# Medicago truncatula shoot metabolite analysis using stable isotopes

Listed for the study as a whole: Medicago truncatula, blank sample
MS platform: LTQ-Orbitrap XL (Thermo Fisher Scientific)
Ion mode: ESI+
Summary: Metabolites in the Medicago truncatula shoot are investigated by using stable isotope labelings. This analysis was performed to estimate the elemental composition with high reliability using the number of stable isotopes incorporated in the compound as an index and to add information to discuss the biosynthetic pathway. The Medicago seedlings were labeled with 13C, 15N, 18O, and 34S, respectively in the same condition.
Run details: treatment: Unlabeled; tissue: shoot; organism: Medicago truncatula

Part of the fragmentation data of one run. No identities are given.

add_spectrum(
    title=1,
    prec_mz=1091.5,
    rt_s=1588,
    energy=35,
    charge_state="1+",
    m_z=np.array([1048.5, 1074.5, 1062.8, 861.7, 1046.8, 885.4, 989.1, 1075.6, 843.9, 911.3, 730.0, 665.6, 994.4, 962.6, 1047.4, 893.2, 723.5, 1043.3, 923.1, 1060.4]),
    intensity=np.array([100, 86, 75, 41, 40, 37, 33, 32, 28, 25, 20, 19, 17, 17, 15, 13, 11, 10, 8, 6])
)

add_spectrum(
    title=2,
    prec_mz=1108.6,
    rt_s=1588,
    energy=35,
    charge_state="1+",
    m_z=np.array([1090.2, 867.5, 831.3, 569.5, 1023.6, 653.2, 939.8, 1034.6, 1047.1, 1091.5, 703.5, 1065.4, 1100.6, 655.3, 696.2, 943.1, 979.7, 1037.7, 818.6, 714.8, 922.5, 893.5]),
    intensity=np.array([100, 72, 70, 66, 63, 60, 51, 46, 41, 40, 38, 36, 35, 33, 32, 30, 26, 25, 23, 23, 20, 19])
)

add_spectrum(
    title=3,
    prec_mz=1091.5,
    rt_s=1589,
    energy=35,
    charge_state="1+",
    m_z=np.array([665.1, 473.2, 827.0, 618.9, 519.2, 501.1, 958.9, 647.5, 1045.5, 797.1, 518.6, 454.9, 1072.8, 1046.6, 958.1, 1071.4, 812.9, 945.1, 796.4, 808.9, 437.3, 940.4]),
    intensity=np.array([100, 62, 34, 34, 33, 33, 30, 26, 21, 20, 17, 16, 16, 15, 14, 14, 13, 13, 13, 11, 10, 10])
)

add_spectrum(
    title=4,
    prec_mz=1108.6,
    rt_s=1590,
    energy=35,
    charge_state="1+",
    m_z=np.array([1090.5, 899.3, 1054.5, 1045.9, 928.0, 693.4, 830.5, 746.1, 944.5, 851.3, 637.7, 857.3, 747.6, 1040.5, 978.3, 785.3, 864.2, 990.4, 956.4, 1064.3, 1072.5, 842.3]),
    intensity=np.array([100, 93, 92, 87, 80, 69, 64, 63, 62, 60, 54, 54, 54, 53, 50, 45, 44, 43, 40, 40, 39, 36])
)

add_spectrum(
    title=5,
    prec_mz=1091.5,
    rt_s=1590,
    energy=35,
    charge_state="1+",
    m_z=np.array([844.4, 814.3, 1048.6, 616.3, 952.7, 877.7, 861.3, 804.5, 615.5, 1073.8, 1047.3, 706.5, 449.1, 1044.4, 618.2, 816.5, 1074.7, 469.9, 646.3, 600.5, 866.1, 926.6]),
    intensity=np.array([100, 85, 83, 75, 59, 54, 45, 43, 41, 38, 36, 34, 32, 31, 31, 29, 27, 25, 25, 22, 20, 19])
)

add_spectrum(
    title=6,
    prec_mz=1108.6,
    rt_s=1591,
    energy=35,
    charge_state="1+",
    m_z=np.array([1091.3, 1064.8, 611.2, 1077.3, 412.9, 1021.7, 1060.4, 470.3, 993.3, 687.6, 784.4, 857.5, 1093.5, 1055.6, 947.5, 1065.6, 919.3, 1072.6, 811.1, 912.0, 831.2, 1019.1]),
    intensity=np.array([100, 74, 43, 36, 31, 31, 30, 26, 26, 25, 22, 21, 20, 19, 17, 17, 16, 16, 14, 14, 13, 13])
)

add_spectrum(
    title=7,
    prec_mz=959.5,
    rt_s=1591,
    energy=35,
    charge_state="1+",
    m_z=np.array([941.5, 940.8, 783.6, 625.5, 766.6, 797.2, 733.1, 574.6, 801.5, 743.7, 820.3, 338.3, 753.4, 729.3, 509.0, 607.2, 803.2, 897.9, 869.5, 422.2, 868.3, 639.4]),
    intensity=np.array([100, 78, 45, 38, 35, 34, 34, 32, 29, 27, 25, 25, 24, 22, 22, 20, 18, 17, 17, 16, 16, 15])
)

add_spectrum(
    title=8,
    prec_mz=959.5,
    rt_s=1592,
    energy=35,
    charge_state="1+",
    m_z=np.array([665.2, 473.1, 501.2, 519.2, 827.0, 647.2, 619.0, 797.0, 455.3, 664.4, 813.2, 601.1, 518.5, 941.2, 681.0, 439.2, 437.3, 761.1, 812.5, 795.7, 650.7, 583.3]),
    intensity=np.array([100, 74, 44, 41, 39, 36, 36, 20, 18, 10, 9, 8, 8, 8, 7, 7, 6, 6, 6, 5, 5, 5])
)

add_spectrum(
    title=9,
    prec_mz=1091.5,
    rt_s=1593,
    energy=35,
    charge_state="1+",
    m_z=np.array([1059.4, 1047.6, 1014.6, 889.7, 1003.5, 372.2, 1046.8, 1010.7, 451.4, 690.5, 405.2, 382.2, 728.6, 1063.9, 693.5, 572.7, 742.9, 440.5, 1073.5, 441.3, 1002.5, 882.7]),
    intensity=np.array([100, 57, 56, 37, 35, 27, 20, 18, 18, 17, 16, 15, 13, 12, 12, 11, 11, 8, 8, 8, 7, 7])
)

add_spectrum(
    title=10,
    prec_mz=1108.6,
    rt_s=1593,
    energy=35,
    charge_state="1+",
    m_z=np.array([1090.5, 932.8, 686.5, 1054.3, 860.2, 1091.4, 697.8, 1000.7, 735.5, 958.1, 1080.0, 719.3, 1046.4, 914.6, 1072.9, 864.8, 1060.3, 959.0, 952.2, 787.9, 509.2, 766.5]),
    intensity=np.array([100, 47, 40, 38, 37, 36, 33, 33, 33, 32, 28, 28, 27, 25, 24, 24, 21, 21, 19, 19, 16, 16])
)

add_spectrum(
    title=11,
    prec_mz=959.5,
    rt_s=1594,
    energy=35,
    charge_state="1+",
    m_z=np.array([665.1, 473.2, 519.1, 501.2, 647.3, 827.1, 619.0, 455.5, 797.0, 812.9, 680.7, 664.4, 437.3, 441.0, 583.5, 604.8, 454.8, 629.3, 600.9, 826.4, 650.8, 779.4]),
    intensity=np.array([100, 69, 44, 36, 35, 29, 26, 23, 16, 15, 9, 8, 8, 7, 6, 6, 6, 6, 5, 5, 5, 5])
)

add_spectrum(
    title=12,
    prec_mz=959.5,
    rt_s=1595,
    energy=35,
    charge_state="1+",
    m_z=np.array([482.9, 916.6, 905.2, 331.1, 735.4, 694.6, 537.2, 603.9, 805.4, 878.9, 899.2, 798.7, 942.5, 468.0, 927.0, 756.3, 357.4, 786.6, 432.5, 931.7, 551.0, 814.5]),
    intensity=np.array([100, 96, 90, 65, 62, 58, 57, 55, 54, 53, 50, 47, 44, 44, 40, 39, 36, 36, 33, 33, 31, 30])
)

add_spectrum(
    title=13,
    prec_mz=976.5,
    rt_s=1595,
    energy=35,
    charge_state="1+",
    m_z=np.array([912.4, 958.4, 959.7, 947.3, 608.7, 425.4, 567.3, 552.2, 502.5, 506.3, 705.4, 692.4, 664.9, 940.3, 728.8, 715.7, 800.4, 768.3, 857.8, 590.5, 914.4, 604.6]),
    intensity=np.array([100, 59, 40, 36, 35, 27, 26, 24, 23, 22, 21, 21, 20, 19, 18, 16, 15, 13, 13, 11, 10, 9])
)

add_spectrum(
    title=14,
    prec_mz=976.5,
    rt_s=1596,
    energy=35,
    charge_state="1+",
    m_z=np.array([839.4, 959.4, 741.5, 933.4, 671.2, 796.6, 325.3, 820.0, 477.3, 753.4, 801.6, 318.8, 493.1, 931.6, 791.0, 943.3, 825.2, 785.4, 455.4, 934.0, 915.5, 841.3]),
    intensity=np.array([100, 82, 45, 31, 24, 23, 18, 17, 16, 13, 13, 12, 12, 11, 10, 9, 8, 8, 8, 6, 5, 4])
)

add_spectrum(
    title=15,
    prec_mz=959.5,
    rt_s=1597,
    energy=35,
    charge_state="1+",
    m_z=np.array([665.0, 473.2, 519.0, 501.3, 647.4, 827.1, 619.1, 455.4, 813.0, 601.0, 797.1, 583.3, 441.0, 629.1, 796.5, 427.4, 680.8, 646.8, 605.0, 826.4, 779.1, 437.3]),
    intensity=np.array([100, 62, 41, 34, 26, 25, 21, 19, 17, 8, 8, 7, 7, 7, 6, 6, 6, 6, 6, 6, 5, 5])
)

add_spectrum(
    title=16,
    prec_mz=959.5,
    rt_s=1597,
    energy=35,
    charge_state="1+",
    m_z=np.array([928.3, 672.4, 769.9, 689.3, 635.9, 767.4, 473.9, 606.1, 931.5, 823.0, 393.8, 704.4, 497.3, 766.4, 309.5, 756.0, 587.6, 845.4, 441.3, 912.2, 650.1, 838.3]),
    intensity=np.array([100, 70, 46, 43, 39, 37, 31, 30, 28, 28, 27, 26, 24, 23, 22, 22, 22, 21, 18, 18, 18, 17])
)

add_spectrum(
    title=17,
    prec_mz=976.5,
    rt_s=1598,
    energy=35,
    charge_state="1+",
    m_z=np.array([581.4, 932.6, 829.6, 876.4, 796.3, 474.2, 726.5, 772.3, 871.2, 795.5, 830.5, 545.8, 302.1, 813.5, 665.1, 853.1, 756.6, 630.3, 313.9, 319.2, 647.3, 878.3]),
    intensity=np.array([100, 79, 78, 62, 56, 54, 52, 48, 45, 43, 30, 29, 28, 28, 26, 25, 19, 17, 17, 13, 13, 11])
)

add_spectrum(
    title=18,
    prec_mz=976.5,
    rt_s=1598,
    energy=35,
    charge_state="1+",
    m_z=np.array([959.3, 801.3, 945.3, 719.4, 933.5, 934.3, 756.0, 449.6, 923.5, 889.2, 419.2, 795.7, 325.2, 960.5, 431.3, 904.5, 777.5, 717.5, 958.4, 976.8, 727.1, 620.0]),
    intensity=np.array([100, 83, 76, 45, 42, 38, 35, 31, 31, 29, 29, 27, 25, 25, 23, 20, 19, 19, 18, 17, 17, 17])
)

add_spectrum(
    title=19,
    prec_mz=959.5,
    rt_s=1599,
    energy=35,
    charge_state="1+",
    m_z=np.array([665.0, 473.2, 519.0, 647.3, 501.4, 619.0, 827.1, 455.2, 813.1, 797.0, 437.3, 583.0, 680.9, 440.9, 500.8, 600.7, 826.4, 940.8, 646.7, 812.2, 778.7, 427.4]),
    intensity=np.array([100, 76, 48, 33, 28, 28, 25, 22, 15, 14, 10, 10, 10, 9, 8, 6, 6, 6, 6, 5, 5, 5])
)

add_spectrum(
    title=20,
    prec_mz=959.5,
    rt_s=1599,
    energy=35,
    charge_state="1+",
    m_z=np.array([928.3, 942.6, 941.7, 798.4, 863.3, 714.1, 924.4, 879.0, 757.6, 914.7, 688.2, 644.3, 301.0, 912.2, 601.5, 665.2, 550.1, 716.4, 750.3, 613.4, 943.6, 636.6]),
    intensity=np.array([100, 76, 50, 47, 44, 42, 41, 38, 29, 28, 27, 25, 24, 23, 23, 23, 23, 22, 21, 21, 21, 20])
)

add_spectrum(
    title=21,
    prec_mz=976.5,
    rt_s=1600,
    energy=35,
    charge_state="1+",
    m_z=np.array([958.3, 957.5, 473.0, 661.8, 886.4, 346.2, 651.5, 665.2, 929.9, 619.1, 916.7, 829.5, 914.6, 843.1, 834.9, 800.2, 913.7, 804.6, 931.5, 457.5, 733.0, 613.5]),
    intensity=np.array([100, 77, 65, 55, 54, 53, 48, 44, 44, 43, 43, 41, 38, 37, 37, 36, 35, 35, 34, 33, 32, 32])
)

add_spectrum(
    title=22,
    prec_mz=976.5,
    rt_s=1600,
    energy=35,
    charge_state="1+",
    m_z=np.array([933.4, 959.5, 709.6, 945.1, 927.1, 449.4, 835.4, 913.3, 767.0, 960.4, 861.4, 782.1, 607.5, 535.1, 761.5, 813.5, 537.7, 691.0, 931.5, 717.2, 678.8, 419.5]),
    intensity=np.array([100, 48, 47, 46, 31, 25, 23, 22, 20, 20, 20, 20, 19, 19, 19, 19, 18, 17, 16, 16, 15, 15])
)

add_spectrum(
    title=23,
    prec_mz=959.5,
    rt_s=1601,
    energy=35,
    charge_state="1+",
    m_z=np.array([665.1, 473.3, 519.0, 647.4, 827.1, 501.4, 796.8, 619.2, 813.0, 455.4, 826.5, 500.8, 437.2, 583.1, 681.0, 601.1, 440.9, 472.6, 409.4, 941.3, 650.4, 427.4]),
    intensity=np.array([100, 53, 36, 36, 23, 21, 20, 20, 18, 17, 11, 10, 8, 8, 8, 8, 8, 7, 5, 5, 5, 5])
)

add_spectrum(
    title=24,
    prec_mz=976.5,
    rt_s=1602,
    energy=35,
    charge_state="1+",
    m_z=np.array([958.3, 930.0, 940.1, 799.4, 931.2, 957.3, 800.2, 813.7, 948.6, 913.4, 473.3, 943.2, 743.2, 829.1, 729.0, 389.6, 573.1, 584.4, 279.3, 888.5, 823.4, 899.4]),
    intensity=np.array([100, 55, 51, 50, 46, 42, 41, 40, 40, 34, 33, 32, 25, 25, 23, 23, 20, 20, 19, 19, 19, 19])
)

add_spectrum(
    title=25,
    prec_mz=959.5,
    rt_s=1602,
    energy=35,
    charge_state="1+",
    m_z=np.array([916.4, 937.5, 734.9, 942.4, 928.2, 789.0, 783.9, 874.4, 776.1, 487.9, 884.3, 798.3, 880.6, 839.2, 810.5, 716.0, 642.4, 459.2, 653.5, 607.3, 898.5, 684.9]),
    intensity=np.array([100, 75, 73, 55, 53, 51, 44, 34, 30, 30, 29, 29, 26, 25, 25, 24, 21, 21, 21, 18, 17, 15])
)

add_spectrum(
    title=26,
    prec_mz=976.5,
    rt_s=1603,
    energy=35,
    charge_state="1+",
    m_z=np.array([931.5, 959.6, 930.8, 945.3, 933.5, 625.1, 873.4, 782.1, 431.2, 636.2, 891.2, 512.9, 947.2, 707.0, 641.5, 301.5, 927.7, 887.6, 894.2, 957.5, 941.2, 699.1]),
    intensity=np.array([100, 93, 88, 55, 53, 51, 50, 48, 39, 32, 31, 30, 30, 30, 29, 29, 27, 25, 23, 23, 22, 21])
)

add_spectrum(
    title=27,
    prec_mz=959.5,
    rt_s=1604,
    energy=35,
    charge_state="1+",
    m_z=np.array([915.6, 797.3, 941.4, 916.7, 927.5, 755.2, 783.5, 655.6, 299.5, 625.7, 820.4, 371.6, 447.5, 805.6, 944.0, 469.6, 420.9, 765.5, 589.6, 587.5, 617.4, 553.3]),
    intensity=np.array([100, 35, 31, 31, 29, 26, 20, 19, 17, 15, 14, 13, 13, 12, 12, 10, 9, 9, 8, 8, 8, 7])
)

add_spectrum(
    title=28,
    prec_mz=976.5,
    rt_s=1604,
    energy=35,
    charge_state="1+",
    m_z=np.array([958.3, 799.9, 932.1, 795.7, 957.3, 960.3, 714.6, 828.3, 747.6, 689.3, 944.1, 822.2, 786.6, 930.3, 727.1, 772.3, 738.2, 637.4, 843.4, 863.2, 413.3, 488.5]),
    intensity=np.array([100, 91, 61, 60, 48, 41, 41, 41, 40, 40, 37, 32, 27, 26, 26, 26, 26, 25, 25, 25, 22, 21])
)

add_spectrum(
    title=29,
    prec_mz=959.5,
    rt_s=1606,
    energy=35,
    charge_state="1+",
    m_z=np.array([941.6, 915.7, 927.4, 853.4, 807.3, 527.2, 893.3, 682.9, 731.5, 689.6, 915.1, 913.3, 869.4, 810.7, 769.4, 592.6, 579.3, 597.5, 815.5, 691.6, 788.4, 911.4]),
    intensity=np.array([100, 66, 34, 25, 25, 24, 20, 19, 18, 16, 16, 16, 16, 16, 15, 12, 12, 11, 11, 11, 11, 11])
)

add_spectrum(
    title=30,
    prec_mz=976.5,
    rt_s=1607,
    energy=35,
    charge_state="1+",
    m_z=np.array([932.5, 958.4, 838.2, 928.2, 846.6, 710.0, 747.9, 647.3, 655.4, 636.0, 477.3, 836.5, 791.8, 583.3, 544.6, 755.4, 914.5, 548.5, 823.3, 727.8, 353.2, 944.4]),
    intensity=np.array([100, 53, 31, 28, 27, 24, 18, 17, 12, 12, 11, 11, 11, 10, 10, 10, 10, 9, 9, 9, 8, 8])
)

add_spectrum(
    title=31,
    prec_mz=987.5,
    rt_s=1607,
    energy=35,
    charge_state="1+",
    m_z=np.array([943.4, 905.9, 832.5, 925.3, 957.5, 942.1, 713.3, 955.3, 700.3, 324.4, 969.1, 633.4, 412.9, 643.0, 685.4, 704.9, 726.6, 463.3, 951.5, 580.6, 719.2, 703.2]),
    intensity=np.array([100, 22, 19, 19, 18, 17, 16, 14, 12, 12, 11, 10, 10, 9, 9, 9, 8, 8, 8, 7, 6, 6])
)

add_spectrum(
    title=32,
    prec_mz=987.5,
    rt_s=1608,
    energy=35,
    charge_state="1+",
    m_z=np.array([807.0, 825.1, 789.1, 455.3, 501.2, 951.0, 968.5, 761.1, 519.0, 969.3, 824.5, 743.3, 473.2, 469.2, 468.5, 779.2, 771.4, 681.1, 967.3, 956.3, 437.3, 451.1]),
    intensity=np.array([100, 80, 79, 49, 43, 40, 36, 35, 33, 33, 32, 29, 29, 20, 20, 20, 18, 15, 15, 14, 14, 13])
)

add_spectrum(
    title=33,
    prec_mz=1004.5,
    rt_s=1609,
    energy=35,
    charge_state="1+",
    m_z=np.array([725.5, 960.3, 726.6, 986.4, 942.3, 959.4, 528.5, 501.4, 473.2, 984.7, 519.1, 957.5, 625.6, 797.7, 745.4, 972.3, 507.4, 844.7, 780.6, 534.1, 981.5, 540.2]),
    intensity=np.array([100, 53, 44, 37, 27, 26, 15, 14, 13, 13, 12, 12, 11, 10, 10, 10, 9, 9, 9, 8, 8, 8])
)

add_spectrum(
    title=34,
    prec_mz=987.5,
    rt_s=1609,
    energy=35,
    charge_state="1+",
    m_z=np.array([970.0, 956.4, 943.7, 826.2, 971.0, 944.6, 533.1, 819.5, 839.5, 825.4, 972.2, 811.5, 882.2, 694.8, 934.3, 416.1, 329.4, 815.5, 846.4, 951.5, 950.8, 727.8]),
    intensity=np.array([100, 44, 43, 42, 38, 36, 28, 24, 22, 21, 21, 20, 19, 17, 14, 14, 13, 13, 12, 12, 12, 12])
)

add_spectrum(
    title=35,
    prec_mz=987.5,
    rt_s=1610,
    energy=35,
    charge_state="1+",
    m_z=np.array([807.0, 969.0, 951.0, 789.2, 825.3, 501.3, 518.9, 771.2, 473.2, 824.7, 468.8, 455.5, 760.9, 788.6, 970.1, 307.0, 941.6, 923.2, 681.1, 933.3, 289.2, 943.4]),
    intensity=np.array([100, 88, 55, 52, 52, 50, 50, 33, 27, 26, 25, 25, 25, 18, 17, 17, 16, 14, 14, 14, 10, 10])
)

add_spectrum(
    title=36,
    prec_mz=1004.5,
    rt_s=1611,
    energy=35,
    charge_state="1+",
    m_z=np.array([960.4, 726.5, 725.5, 986.5, 942.6, 472.7, 664.8, 647.4, 951.6, 744.3, 881.7, 410.5, 396.5, 872.4, 497.4, 629.3, 622.2, 828.2, 734.4, 972.5, 959.1, 437.2]),
    intensity=np.array([100, 63, 37, 26, 25, 25, 24, 22, 21, 19, 18, 18, 17, 16, 15, 14, 13, 13, 12, 12, 11, 11])
)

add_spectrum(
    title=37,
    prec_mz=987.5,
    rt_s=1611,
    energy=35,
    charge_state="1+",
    m_z=np.array([628.3, 956.6, 474.1, 552.5, 604.6, 944.2, 519.0, 970.7, 554.6, 936.8, 556.5, 812.1, 958.4, 937.9, 815.4, 607.6, 553.4, 669.8, 833.3, 902.4, 816.5, 638.4]),
    intensity=np.array([100, 79, 77, 69, 65, 61, 44, 44, 43, 42, 39, 38, 38, 36, 33, 31, 30, 29, 29, 29, 28, 28])
)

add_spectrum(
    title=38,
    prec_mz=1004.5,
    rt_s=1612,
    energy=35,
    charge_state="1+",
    m_z=np.array([987.4, 973.2, 961.7, 629.4, 645.0, 946.7, 960.9, 436.4, 661.5, 816.2, 647.3, 829.7, 953.6, 439.4, 582.2, 852.1, 613.4, 656.2, 843.4, 739.7, 941.1, 883.6]),
    intensity=np.array([100, 95, 30, 25, 20, 17, 16, 16, 15, 14, 14, 13, 13, 13, 13, 12, 12, 11, 10, 9, 9, 9])
)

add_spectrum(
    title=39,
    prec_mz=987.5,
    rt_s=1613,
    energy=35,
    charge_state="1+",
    m_z=np.array([807.3, 789.2, 825.2, 519.0, 968.8, 806.5, 824.6, 455.2, 951.0, 501.1, 469.2, 771.3, 473.3, 760.8, 457.1, 942.0, 439.3, 778.9, 933.3, 941.0, 743.1, 409.3]),
    intensity=np.array([100, 90, 87, 76, 74, 63, 58, 56, 54, 44, 27, 26, 24, 24, 22, 22, 17, 15, 15, 14, 13, 11])
)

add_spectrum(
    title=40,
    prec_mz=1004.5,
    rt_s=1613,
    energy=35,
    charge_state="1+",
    m_z=np.array([959.6, 960.4, 986.3, 985.7, 726.6, 958.5, 725.4, 890.0, 968.3, 981.4, 777.6, 904.6, 972.3, 976.0, 623.7, 950.3, 509.1, 895.4, 441.0, 927.7, 755.5, 293.1]),
    intensity=np.array([100, 70, 68, 66, 54, 49, 38, 36, 34, 33, 29, 24, 23, 21, 19, 19, 18, 18, 17, 17, 15, 14])
)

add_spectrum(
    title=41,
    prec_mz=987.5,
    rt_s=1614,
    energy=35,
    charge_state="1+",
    m_z=np.array([944.4, 971.0, 942.2, 826.2, 970.2, 919.7, 925.4, 333.3, 604.8, 640.3, 660.0, 742.5, 472.6, 598.3, 414.5, 791.1, 815.4, 707.7, 590.7, 817.5, 447.1, 644.4]),
    intensity=np.array([100, 54, 48, 42, 40, 35, 34, 32, 31, 30, 27, 27, 21, 21, 20, 20, 20, 20, 19, 19, 19, 18])
)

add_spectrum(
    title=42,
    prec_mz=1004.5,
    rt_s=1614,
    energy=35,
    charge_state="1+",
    m_z=np.array([987.5, 973.3, 961.5, 829.7, 969.2, 725.6, 870.5, 456.2, 984.1, 375.2, 508.2, 829.1, 792.1, 903.6, 353.6, 411.4, 645.2, 731.4, 957.4, 988.5, 763.0, 495.9]),
    intensity=np.array([100, 71, 45, 36, 29, 24, 20, 19, 18, 17, 17, 16, 15, 14, 14, 14, 13, 13, 13, 12, 12, 11])
)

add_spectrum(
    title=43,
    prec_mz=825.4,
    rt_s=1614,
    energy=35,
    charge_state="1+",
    m_z=np.array([781.4, 719.4, 807.2, 763.4, 793.3, 617.4, 633.3, 555.3, 631.3, 655.6, 605.3, 662.8, 789.3, 725.4, 341.4, 391.5, 766.4, 722.4, 649.1, 777.2, 715.8, 645.3]),
    intensity=np.array([100, 50, 33, 26, 24, 18, 16, 15, 15, 14, 13, 13, 12, 12, 10, 10, 10, 9, 9, 8, 8, 8])
)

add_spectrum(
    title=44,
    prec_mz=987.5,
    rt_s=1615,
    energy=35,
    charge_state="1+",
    m_z=np.array([807.1, 825.0, 968.4, 967.5, 969.2, 788.9, 941.3, 519.1, 950.9, 501.2, 944.1, 949.3, 457.3, 771.2, 455.1, 779.1, 760.5, 468.8, 473.4, 943.2, 904.8, 811.9]),
    intensity=np.array([100, 93, 58, 55, 48, 42, 30, 28, 24, 23, 20, 18, 17, 17, 17, 17, 17, 15, 14, 13, 13, 13])
)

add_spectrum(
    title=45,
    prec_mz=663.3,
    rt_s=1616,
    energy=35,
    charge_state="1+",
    m_z=np.array([645.3, 613.3, 631.3, 506.3, 627.4, 505.4, 474.4, 630.5, 508.5]),
    intensity=np.array([100, 16, 6, 5, 3, 2, 2, 2, 2])
)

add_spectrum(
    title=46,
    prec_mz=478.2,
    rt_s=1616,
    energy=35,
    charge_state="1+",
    m_z=np.array([339.1, 460.9, 442.8, 357.1, 235.2, 442.1, 253.0, 460.3, 321.0, 217.1]),
    intensity=np.array([100, 70, 63, 43, 35, 12, 8, 6, 4, 2])
)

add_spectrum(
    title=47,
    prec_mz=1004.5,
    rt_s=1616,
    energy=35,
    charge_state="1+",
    m_z=np.array([960.2, 726.6, 872.2, 986.1, 954.6, 659.1, 716.7, 501.5, 772.8, 812.5, 986.8, 866.7, 733.1, 778.8, 796.5, 840.4, 665.3, 987.5, 644.0, 827.3, 813.6, 589.4]),
    intensity=np.array([100, 32, 23, 17, 17, 15, 15, 14, 13, 12, 11, 10, 9, 9, 8, 8, 8, 7, 7, 7, 7, 7])
)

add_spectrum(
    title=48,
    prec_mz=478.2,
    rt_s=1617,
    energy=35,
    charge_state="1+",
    m_z=np.array([339.0, 442.8, 460.9, 357.0, 235.1, 340.1, 253.0, 443.8, 441.9, 462.0, 358.1, 236.2, 321.1, 217.2, 424.7, 459.2, 440.8]),
    intensity=np.array([100, 82, 82, 47, 32, 12, 8, 7, 7, 5, 5, 3, 2, 2, 2, 1, 1])
)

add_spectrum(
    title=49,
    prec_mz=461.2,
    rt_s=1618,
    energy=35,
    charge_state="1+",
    m_z=np.array([442.9, 339.1, 357.1, 417.4, 442.1, 235.1, 237.2, 252.9, 299.2, 425.3, 415.3, 267.2, 444.1, 416.4, 285.3, 255.3, 452.1, 397.1, 424.6, 219.2, 311.2, 379.4]),
    intensity=np.array([100, 44, 18, 14, 12, 11, 6, 5, 4, 3, 2, 2, 2, 2, 1, 1, 1, 1, 1, 1, 1, 1])
)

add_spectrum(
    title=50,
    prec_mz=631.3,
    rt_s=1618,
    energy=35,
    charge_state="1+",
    m_z=np.array([510.3, 599.2, 478.2, 490.3, 587.5, 509.7, 369.3, 613.4, 508.3, 491.3]),
    intensity=np.array([100, 17, 12, 9, 8, 6, 5, 4, 4, 1])
)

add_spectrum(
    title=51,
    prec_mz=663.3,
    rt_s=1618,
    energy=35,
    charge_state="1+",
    m_z=np.array([645.3, 613.4, 631.3, 506.4, 627.3, 505.4, 630.7, 540.3, 508.4, 474.3, 595.4, 612.7, 492.2, 619.3]),
    intensity=np.array([100, 15, 7, 5, 3, 2, 2, 2, 2, 2, 1, 1, 1, 1])
)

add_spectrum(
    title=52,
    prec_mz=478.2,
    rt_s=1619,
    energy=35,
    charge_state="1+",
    m_z=np.array([340.1, 443.8, 462.0, 358.2, 339.0, 461.3, 236.1, 235.2, 357.2, 442.7, 254.1, 435.4, 253.1, 322.0, 218.1, 425.6, 217.3]),
    intensity=np.array([100, 87, 60, 37, 30, 23, 21, 17, 16, 7, 6, 6, 4, 2, 2, 2, 1])
)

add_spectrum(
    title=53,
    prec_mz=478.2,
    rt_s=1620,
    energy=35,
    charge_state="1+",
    m_z=np.array([339.0, 460.9, 442.8, 357.0, 235.0, 340.1, 442.0, 253.1, 443.9, 358.0, 462.0, 236.1, 321.1, 217.1, 441.0, 459.2]),
    intensity=np.array([100, 80, 72, 45, 26, 11, 9, 6, 6, 5, 5, 4, 3, 2, 1, 1])
)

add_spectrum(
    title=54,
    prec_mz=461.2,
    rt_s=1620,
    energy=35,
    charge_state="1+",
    m_z=np.array([442.9, 339.0, 417.4, 357.1, 442.2, 235.0, 299.2, 253.1, 425.1, 416.6, 237.1, 415.2, 441.3, 429.0, 285.2, 213.1, 375.5, 217.1, 401.4, 219.2, 149.2, 397.1]),
    intensity=np.array([100, 57, 27, 23, 19, 17, 15, 6, 4, 3, 3, 3, 2, 2, 2, 2, 1, 1, 1, 1, 1, 1])
)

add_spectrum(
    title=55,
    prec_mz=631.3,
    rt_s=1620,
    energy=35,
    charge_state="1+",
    m_z=np.array([510.2, 599.3, 587.4, 478.2, 490.3, 369.3, 613.3, 508.3, 612.6, 323.2, 491.3]),
    intensity=np.array([100, 16, 10, 9, 7, 4, 4, 4, 2, 1, 1])
)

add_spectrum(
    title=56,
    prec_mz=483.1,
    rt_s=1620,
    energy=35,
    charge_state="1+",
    m_z=np.array([439.2, 335.2, 379.2, 395.3, 397.3, 291.3, 465.3, 353.3, 275.3, 437.0, 464.2, 231.2, 419.1]),
    intensity=np.array([100, 62, 42, 24, 19, 15, 6, 5, 4, 3, 2, 2, 1])
)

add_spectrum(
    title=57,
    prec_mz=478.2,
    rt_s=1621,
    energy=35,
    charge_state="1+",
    m_z=np.array([340.1, 443.8, 461.9, 358.2, 339.1, 236.2, 442.8, 460.9, 235.1, 357.2, 435.3, 254.1, 253.1, 338.3, 322.2, 393.3, 218.1, 417.5, 289.3, 425.7, 208.2, 321.0]),
    intensity=np.array([100, 85, 81, 40, 35, 27, 20, 19, 18, 17, 12, 6, 5, 3, 2, 2, 2, 2, 2, 2, 1, 1])
)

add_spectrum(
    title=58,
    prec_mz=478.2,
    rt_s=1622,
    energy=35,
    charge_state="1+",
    m_z=np.array([339.0, 460.8, 442.8, 357.1, 235.1, 441.9, 340.1, 253.1, 443.9, 358.0, 462.0, 321.1, 459.1, 236.2, 217.1, 424.9, 435.3]),
    intensity=np.array([100, 83, 78, 47, 28, 13, 10, 7, 5, 5, 4, 3, 3, 2, 2, 2, 1])
)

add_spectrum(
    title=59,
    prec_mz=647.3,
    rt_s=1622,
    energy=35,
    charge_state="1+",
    m_z=np.array([629.3, 615.3, 303.3, 524.2, 285.2, 571.3, 492.2, 313.3, 243.2, 611.4]),
    intensity=np.array([100, 62, 6, 5, 3, 2, 1, 1, 1, 1])
)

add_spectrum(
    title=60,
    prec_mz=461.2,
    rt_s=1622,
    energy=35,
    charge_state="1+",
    m_z=np.array([442.8, 417.4, 339.0, 299.3, 356.9, 235.1, 441.9, 415.3, 375.3, 416.6, 237.2, 213.2, 253.1, 445.3, 451.8, 379.5, 321.1, 285.4, 425.2, 219.2, 355.3, 227.6]),
    intensity=np.array([100, 56, 47, 40, 16, 13, 11, 6, 6, 6, 5, 4, 3, 3, 2, 2, 1, 1, 1, 1, 1, 1])
)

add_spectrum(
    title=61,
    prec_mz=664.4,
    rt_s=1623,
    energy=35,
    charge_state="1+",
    m_z=np.array([646.3, 645.4, 632.2, 614.3, 541.2, 540.3, 631.3, 485.0, 493.2, 507.2, 628.4, 506.2, 363.3, 613.3, 492.1, 508.3, 620.4, 647.2, 322.6, 588.3, 474.3, 475.5]),
    intensity=np.array([100, 28, 25, 14, 12, 7, 5, 4, 4, 4, 4, 3, 3, 3, 3, 2, 2, 2, 2, 2, 2, 2])
)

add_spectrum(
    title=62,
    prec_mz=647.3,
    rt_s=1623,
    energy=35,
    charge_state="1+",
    m_z=np.array([630.3, 616.3, 525.2, 572.5, 304.3, 303.2, 286.1, 604.2, 285.2, 598.3, 524.1, 588.3, 493.2, 302.2, 313.2, 301.2, 526.2, 475.4, 507.3]),
    intensity=np.array([100, 97, 6, 5, 4, 3, 2, 2, 2, 2, 2, 2, 1, 1, 1, 1, 1, 1, 1])
)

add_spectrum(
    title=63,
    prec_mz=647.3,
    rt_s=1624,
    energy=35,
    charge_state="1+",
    m_z=np.array([629.3, 615.2, 630.3, 616.3, 303.2, 285.2, 524.2, 571.3, 313.2, 345.0, 525.1]),
    intensity=np.array([100, 48, 22, 10, 7, 4, 4, 3, 1, 1, 1])
)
